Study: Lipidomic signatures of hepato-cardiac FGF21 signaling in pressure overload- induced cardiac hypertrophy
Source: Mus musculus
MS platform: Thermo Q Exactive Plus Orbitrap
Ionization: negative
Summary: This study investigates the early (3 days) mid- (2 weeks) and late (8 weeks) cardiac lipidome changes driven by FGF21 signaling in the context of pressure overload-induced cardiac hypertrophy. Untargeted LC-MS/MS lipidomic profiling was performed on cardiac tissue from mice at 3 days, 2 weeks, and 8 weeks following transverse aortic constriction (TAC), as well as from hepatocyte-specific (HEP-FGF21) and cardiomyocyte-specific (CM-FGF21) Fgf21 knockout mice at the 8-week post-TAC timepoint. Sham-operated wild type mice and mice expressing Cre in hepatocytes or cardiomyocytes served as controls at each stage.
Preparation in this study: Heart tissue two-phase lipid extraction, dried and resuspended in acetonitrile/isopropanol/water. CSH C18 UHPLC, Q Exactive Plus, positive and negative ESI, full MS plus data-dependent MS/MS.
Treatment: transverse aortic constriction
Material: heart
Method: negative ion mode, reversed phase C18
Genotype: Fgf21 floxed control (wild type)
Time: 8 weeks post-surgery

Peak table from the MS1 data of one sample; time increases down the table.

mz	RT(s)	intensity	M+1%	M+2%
297.1465	442	7.0e4	-	-
327.1806	442	6.2e4	-	-
547.0215	442	6.1e4	-	-
579.0280	442	6.1e4	-	-
563.0156	442	6.0e4	-	-
870.4600	443	2.5e5	48	-
179.8559	443	1.2e5	-	-
279.1637	443	8.8e4	-	-
593.0433	443	8.6e4	-	-
701.5849	443	8.2e4	-	-
808.5513	443	7.0e4	-	-
946.4090	444	3.9e5	-	-
888.4498	444	3.0e5	-	-
840.5167	444	2.5e5	44	-
209.8490	444	2.4e5	-	-
242.8232	444	1.8e5	-	-
202.9928	444	6.5e4	-	-
178.8577	445	4.3e5	-	-
212.8486	445	3.3e5	-	-
473.2828	445	2.9e5	-	-
182.8605	445	2.7e5	-	-
920.4605	445	2.4e5	-	-
158.8917	445	2.4e5	-	-
179.8590	445	2.3e5	-	-
182.8555	445	2.2e5	-	-
214.8507	445	1.6e5	-	-
186.1125	445	1.5e5	-	-
205.8769	445	1.2e5	-	-
734.5139	445	1.1e5	61	-
161.9124	445	1.0e5	-	-
339.0086	445	9.1e4	-	-
245.0040	445	8.4e4	-	-
201.8791	445	7.8e4	-	-
265.0105	445	7.5e4	-	-
206.8783	445	7.1e4	-	-
595.0230	445	7.1e4	-	-
763.5700	445	7.0e4	-	-
391.2265	445	6.9e4	-	-
611.0341	445	6.5e4	-	-
816.5571	445	6.3e4	-	-
317.0057	445	6.2e4	-	-
333.8566	445	1.6e5	-	-
335.8566	445	1.0e5	-	-
868.5990	445	1.0e5	-	-
204.8781	445	8.6e4	-	-
481.3326	445	7.7e4	-	-
207.8777	446	1.8e5	-	-
244.8228	447	4.0e5	-	-
836.5463	447	3.2e5	56	23
240.8249	447	3.0e5	-	-
867.5960	447	2.6e5	-	-
336.8562	447	2.5e5	-	-
248.8257	447	1.8e5	-	-
334.8556	447	1.6e5	-	-
330.8575	447	1.4e5	-	-
332.8559	447	9.1e4	-	-
247.8238	447	6.1e4	-	-
243.8240	448	3.5e5	-	-
843.5938	448	2.2e5	-	-
201.8581	448	2.1e5	-	-
245.8243	448	2.0e5	-	-
246.9998	448	9.2e4	-	-
763.6047	448	8.8e4	-	-
180.9884	448	8.6e4	-	-
233.0038	448	8.0e4	-	-
162.8872	448	7.4e4	-	-
291.0075	448	6.6e4	-	-
691.0419	448	6.5e4	-	-
159.0552	448	6.4e4	-	-
218.1293	448	6.0e4	-	-
673.0516	448	6.0e4	-	-
839.6194	449	1.4e5	62	-
827.5643	449	9.3e4	-	-
767.5329	449	7.6e4	-	-
870.5511	449	6.3e4	-	-
156.0654	450	8.4e4	-	-
243.9058	450	7.8e4	-	-
848.4552	450	6.9e4	70	-
220.9837	450	6.1e4	-	-
897.4597	451	8.0e4	-	-
864.4506	451	7.4e4	82	-
326.1881	452	2.2e5	-	-
1207.7697	452	9.3e4	72	-
243.9530	452	6.5e4	-	-
194.9879	452	6.0e4	-	-
242.9057	453	3.5e5	-	-
199.8502	453	2.1e5	-	-
244.8971	453	9.5e4	-	-
387.0269	453	7.9e4	-	-
207.0046	453	5.9e4	-	-
861.5936	453	1.1e5	-	-
445.0320	453	8.0e4	-	-
243.8992	454	2.2e5	-	-
752.5246	454	2.0e5	48	-
338.8580	454	1.1e5	-	-
875.5662	454	1.0e5	-	-
913.4538	454	9.9e4	50	-
762.5660	454	9.5e4	-	-
216.8532	454	6.8e4	-	-
221.1290	455	1.1e5	-	-
219.1133	455	8.9e4	-	-
245.8947	455	8.2e4	-	-
166.0862	455	7.0e4	-	-
241.0101	455	6.8e4	-	-
209.0035	455	6.5e4	-	-
353.0047	455	6.5e4	-	-
342.8557	455	1.1e5	-	-
273.0168	455	7.9e4	-	-
197.0022	456	8.6e4	-	-
212.9102	456	7.1e4	-	-
158.0810	457	4.0e5	-	-
172.0968	457	3.5e5	-	-
767.5453	457	1.6e5	-	-
156.9797	457	9.7e4	-	-
742.6329	457	7.6e4	-	-
437.0234	457	6.3e4	-	-
161.8844	458	3.9e5	-	-
433.0119	458	6.6e4	-	-
235.1448	458	6.0e4	-	-
279.1716	459	8.3e4	-	-
204.9886	459	7.4e4	-	-
947.5821	460	7.4e4	-	-
415.0214	460	6.7e4	-	-
363.0094	460	6.1e4	-	-
371.0152	460	6.1e4	-	-
800.5457	460	3.7e5	65	-
186.9978	460	9.6e4	-	-
351.0089	460	8.5e4	-	-
447.0279	460	7.1e4	-	-
531.0267	460	6.7e4	-	-
757.5030	460	6.6e4	-	-
419.0330	460	6.6e4	-	-
365.0246	460	6.5e4	-	-
451.0392	460	6.5e4	-	-
226.9943	460	6.3e4	-	-
301.0117	460	6.1e4	-	-
235.9304	460	6.1e4	-	-
397.0310	460	6.0e4	-	-
399.0101	460	5.9e4	-	-
1028.5241	461	1.9e5	39	-
864.6132	461	1.2e5	53	-
808.5497	461	7.3e4	-	-
234.9995	461	7.3e4	-	-
621.0379	461	7.1e4	-	-
154.9729	461	7.0e4	-	-
469.0297	461	6.9e4	-	-
575.0530	461	6.1e4	-	-
202.9387	462	4.3e5	-	-
842.5917	462	1.6e5	-	-
198.9408	462	3.5e5	-	-
946.5809	462	1.6e5	-	-
1026.5235	462	1.6e5	-	-
243.0772	462	1.2e5	-	-
913.5808	462	1.2e5	54	-
161.8882	462	7.7e4	-	-
403.0219	462	7.4e4	-	-
501.0363	462	7.3e4	-	-
543.0468	462	6.3e4	-	-
253.1193	462	6.3e4	-	-
186.8869	463	4.1e5	-	-
189.8879	463	3.6e5	-	-
159.8836	463	2.9e5	-	-
1027.5224	463	2.7e5	-	-
221.8781	463	2.2e5	-	-
896.5863	463	2.1e5	-	-
218.8769	463	1.5e5	-	-
887.5651	463	1.4e5	-	-
180.9722	463	1.1e5	-	-
180.8891	463	1.0e5	-	-
172.8885	463	7.9e4	-	-
327.2332	463	7.6e4	-	-
519.0270	463	6.9e4	-	-
613.0298	463	6.0e4	-	-
160.8849	464	2.0e5	-	-
176.8864	464	1.0e5	-	-
353.0244	464	8.1e4	-	-
368.9994	464	8.1e4	-	-
178.9766	464	6.0e4	-	-
992.5693	465	3.6e5	56	22
224.8796	465	2.1e5	-	-
157.8839	465	2.0e5	-	-
672.4981	465	1.2e5	-	-
257.0049	465	8.0e4	-	-
657.0563	465	7.2e4	-	-
177.8878	465	6.8e4	-	-
163.8880	465	6.4e4	-	-
317.0069	465	6.3e4	-	-
222.8776	466	4.3e5	-	-
184.8887	466	4.2e5	-	-
192.8894	466	3.6e5	-	-
155.8857	466	3.1e5	-	-
220.8768	466	2.9e5	-	-
216.8789	466	2.2e5	-	-
870.4458	466	1.4e5	-	-
283.2641	466	1.3e5	-	-
206.9716	466	1.1e5	-	-
230.9311	466	1.1e5	-	-
200.9971	466	8.7e4	-	-
643.0407	466	6.9e4	-	-
201.0870	466	6.0e4	-	-
895.5824	467	3.9e5	-	-
200.9391	467	2.3e5	-	-
175.8876	467	1.1e5	-	-
819.5463	467	1.0e5	-	-
229.0088	467	7.5e4	-	-
307.0022	467	6.7e4	-	-
423.0087	467	6.2e4	-	-
838.4332	468	3.0e5	61	-
206.9416	468	2.7e5	-	-
871.4453	468	2.0e5	43	-
899.3949	468	1.8e5	-	-
862.5621	468	1.7e5	-	-
883.6057	468	1.3e5	-	-
447.0275	468	1.0e5	-	-
305.0228	468	9.5e4	-	-
894.3940	468	8.7e4	-	-
567.0278	468	7.0e4	-	-
715.5760	469	1.3e5	-	-
222.9993	469	7.2e4	-	-
219.0043	469	6.6e4	-	-
251.0110	469	6.0e4	-	-
789.5854	469	3.5e5	31	-
900.3935	469	2.4e5	40	60
583.0391	469	1.1e5	-	-
245.0040	469	8.8e4	-	-
238.9319	469	8.4e4	-	-
547.0212	469	7.6e4	-	-
345.0179	469	6.6e4	-	-
823.4419	470	3.0e5	36	-
897.3935	470	2.0e5	-	-
898.3953	470	1.9e5	-	-
507.0283	470	7.7e4	-	-
862.5981	470	7.1e4	-	-
234.9995	470	6.5e4	-	-
852.4503	470	6.5e4	-	-
581.0436	470	6.2e4	-	-
926.4107	471	2.4e5	43	52
818.5531	471	1.9e5	-	-
923.4109	471	1.3e5	-	-
371.0151	471	9.4e4	-	-
611.0341	471	7.4e4	-	-
152.9956	471	7.4e4	-	-
251.1400	471	6.9e4	-	-
653.0441	471	6.7e4	-	-
289.0116	471	6.6e4	-	-
864.4505	472	2.2e5	56	-
715.5652	472	8.8e4	-	-
659.0352	472	6.2e4	-	-
273.0167	473	1.0e5	-	-
174.8598	473	8.7e4	-	-
349.0132	473	6.7e4	-	-
519.0267	473	6.2e4	-	-
924.4110	473	1.8e5	-	-
920.4114	473	1.2e5	82	56
283.0011	473	9.0e4	-	-
890.4653	473	8.5e4	-	-
178.8577	473	6.5e4	-	-
728.5248	474	1.3e5	-	-
233.0038	474	9.0e4	-	-
204.9885	474	9.0e4	-	-
861.4578	474	6.3e4	-	-
835.7702	475	3.1e5	-	-
1482.0910	475	1.9e5	90	32
186.9977	475	1.0e5	-	-
896.4600	475	8.5e4	-	-
180.9884	475	8.4e4	-	-
459.0275	475	7.4e4	-	-
353.0246	475	6.6e4	-	-
661.0313	475	6.3e4	-	-
860.4543	475	5.9e4	-	-
897.4583	476	2.5e5	58	19
837.5857	476	1.4e5	-	-
495.0282	476	7.4e4	-	-
339.0084	476	7.1e4	-	-
255.2329	476	8.3e4	-	-
212.9972	476	8.0e4	-	-
846.5482	476	7.7e4	-	-
718.5405	477	3.3e5	41	-
164.8942	477	3.3e5	-	-
833.7591	477	3.1e5	-	-
892.5388	477	1.7e5	60	-
926.4924	477	1.3e5	-	-
832.7526	477	1.1e5	-	-
836.7733	477	1.0e5	-	-
323.0137	477	9.4e4	-	-
219.1132	477	9.3e4	-	-
601.0302	477	8.6e4	-	-
719.5301	477	8.5e4	-	-
597.0555	477	6.6e4	-	-
391.2264	477	6.6e4	-	-
665.0437	477	6.4e4	-	-
927.4913	478	1.6e5	62	-
259.0009	478	1.0e5	-	-
839.6192	478	8.7e4	-	-
279.1715	478	8.0e4	-	-
483.0086	478	7.5e4	-	-
551.0333	478	6.9e4	-	-
769.5356	478	6.5e4	-	-
321.0179	478	6.2e4	-	-
180.9723	478	9.8e4	-	-
796.5555	478	8.0e4	-	-
742.6324	478	6.9e4	-	-
156.0653	478	6.6e4	-	-
397.0310	478	6.4e4	-	-
543.0465	478	6.3e4	-	-
631.0408	478	6.0e4	-	-
814.5977	479	3.1e5	51	13
850.5973	479	1.3e5	49	-
844.5962	479	8.8e4	-	-
174.9549	479	8.3e4	-	-
479.0337	479	7.0e4	-	-
365.0248	479	7.0e4	-	-
591.0280	479	6.5e4	-	-
369.0361	479	6.2e4	-	-
435.0273	479	6.0e4	-	-
164.8942	480	3.2e5	-	-
860.5912	480	1.6e5	40	-
192.9884	480	8.7e4	-	-
763.6045	480	8.1e4	-	-
840.6224	480	6.0e4	-	-
939.4696	481	7.8e4	-	-
497.0246	481	7.3e4	-	-
182.9864	481	6.9e4	-	-
289.0116	481	6.7e4	-	-
461.0436	481	6.1e4	-	-
843.5934	482	1.2e5	-	-
154.9729	482	8.6e4	-	-
342.8555	482	7.3e4	-	-
235.1448	482	6.2e4	-	-
812.5817	482	9.5e4	60	-
355.0203	483	1.2e5	-	-
221.1289	483	9.8e4	-	-
341.0043	483	9.4e4	-	-
856.5986	483	8.6e4	-	-
465.0179	483	7.9e4	-	-
368.9995	483	6.7e4	-	-
298.9961	483	6.6e4	-	-
643.0404	483	6.0e4	-	-
762.6009	484	1.4e5	-	-
241.0101	484	8.9e4	-	-
214.9930	484	8.4e4	-	-
163.8884	484	6.2e4	-	-
597.0186	484	6.1e4	-	-
205.0085	484	5.9e4	-	-
177.8878	484	7.1e4	-	-
429.0370	484	6.9e4	-	-
166.0861	484	6.4e4	-	-
923.4742	485	8.2e4	-	-
383.0155	486	9.0e4	-	-
874.4707	486	7.2e4	-	-
235.1084	486	6.6e4	-	-
891.4682	487	6.0e4	-	-
201.9399	487	4.1e5	-	-
158.8918	487	4.0e5	-	-
222.9993	487	6.5e4	-	-
198.9409	488	3.9e5	-	-
850.5612	488	2.6e5	-	-
156.9797	488	1.0e5	-	-
955.5081	488	8.4e4	-	-
838.5611	489	1.7e5	63	-
847.4422	489	1.4e5	-	-
234.9291	489	1.1e5	-	-
866.5929	489	1.0e5	58	-
291.0074	489	8.8e4	-	-
419.0330	489	8.6e4	-	-
297.1465	489	7.0e4	-	-
846.4445	489	6.5e4	-	-
633.0372	489	6.2e4	-	-
918.5545	490	3.1e5	66	21
281.2487	490	1.3e5	-	-
863.5656	490	1.2e5	-	-
796.5457	490	8.4e4	-	-
231.0046	490	7.8e4	-	-
601.0305	490	6.9e4	-	-
279.1636	490	6.8e4	-	-
180.8893	490	6.1e4	-	-
798.4403	491	2.2e5	55	-
1458.0907	491	1.9e5	78	36
872.5645	491	1.7e5	50	-
851.5644	491	1.4e5	-	-
842.5924	491	1.3e5	-	-
814.4329	491	1.2e5	49	-
763.5118	491	7.1e4	-	-
788.5243	491	7.0e4	-	-
160.8876	491	5.9e4	-	-
206.9416	492	2.4e5	-	-
163.8864	492	2.2e5	-	-
952.5078	492	2.0e5	-	-
233.9302	492	1.1e5	-	-
337.0297	492	9.3e4	-	-
319.0024	492	8.3e4	-	-
160.9726	492	8.0e4	-	-
824.5811	492	7.8e4	-	-
333.0183	492	7.2e4	-	-
433.0489	492	7.1e4	-	-
611.0341	492	6.6e4	-	-
821.5665	492	3.7e5	48	18
158.8848	492	3.2e5	-	-
878.5730	492	1.5e5	-	-
178.8872	492	1.4e5	-	-
